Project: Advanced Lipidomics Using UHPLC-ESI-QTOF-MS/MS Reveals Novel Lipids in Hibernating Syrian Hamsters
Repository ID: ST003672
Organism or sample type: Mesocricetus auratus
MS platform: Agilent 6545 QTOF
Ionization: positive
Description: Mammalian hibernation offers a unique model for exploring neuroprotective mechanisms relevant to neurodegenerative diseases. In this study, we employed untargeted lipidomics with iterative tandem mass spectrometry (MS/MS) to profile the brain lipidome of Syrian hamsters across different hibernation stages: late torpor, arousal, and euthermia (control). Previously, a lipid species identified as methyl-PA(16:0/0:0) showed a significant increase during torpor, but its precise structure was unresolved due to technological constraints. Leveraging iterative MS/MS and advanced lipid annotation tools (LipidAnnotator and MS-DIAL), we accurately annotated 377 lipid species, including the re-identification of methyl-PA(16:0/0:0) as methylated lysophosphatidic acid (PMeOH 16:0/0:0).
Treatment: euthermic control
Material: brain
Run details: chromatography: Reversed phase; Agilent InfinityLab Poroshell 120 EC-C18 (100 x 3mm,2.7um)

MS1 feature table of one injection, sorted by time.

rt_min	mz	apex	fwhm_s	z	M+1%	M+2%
4.83	466.370	5.3e2	46	-	-	-
4.85	178.125	1.1e3	61	-	-	-
4.85	596.509	1.1e3	49	1	51	-
4.85	382.368	7.0e2	4	-	-	-
4.85	120.983	5.2e2	58	-	-	-
4.86	419.315	4.5e3	46	1	30	-
4.86	814.558	6.2e2	4	-	-	-
4.86	109.101	5.1e2	48	-	-	-
4.88	489.397	6.3e2	47	-	-	-
4.90	385.272	5.8e2	7	-	-	-
4.91	477.369	3.4e3	43	-	-	-
4.91	400.347	7.5e2	71	-	-	-
4.93	552.482	1.7e3	23	1	42	-
4.95	580.434	6.4e2	4	-	-	-
4.95	849.507	5.7e2	7	-	-	-
4.96	478.372	1.2e3	40	-	-	-
4.98	1086.046	1.8e3	5	2	87	-
4.98	1108.029	1.4e3	5	2	90	-
4.98	396.394	1.4e3	5	-	-	-
4.98	1130.011	1.0e3	4	2	101	-
4.98	1119.019	9.2e2	5	2	115	-
4.98	477.310	6.5e2	104	-	-	-
4.98	252.123	5.3e2	33	-	-	-
5.00	213.009	1.4e3	175	-	-	-
5.00	1097.036	1.1e3	5	2	97	-
5.00	441.298	8.5e2	44	-	-	-
5.00	529.422	7.1e2	45	-	-	-
5.00	1140.999	7.1e2	7	2	142	-
5.00	202.216	7.1e2	86	-	-	-
5.01	157.140	7.1e2	32	-	-	-
5.03	1494.826	8.0e2	5	1	97	-
5.05	1065.041	4.6e3	6	2	99	-
5.05	1087.023	4.0e3	5	2	101	-
5.05	657.234	3.6e3	7	1	32	-
5.05	1076.031	3.5e3	5	2	86	-
5.05	1109.506	3.3e3	5	1	36	-
5.05	1098.015	3.0e3	5	2	114	-
5.05	1119.997	2.4e3	5	2	94	-
5.05	1110.008	1.8e3	6	-	-	-
5.05	508.457	1.4e3	45	1	48	-
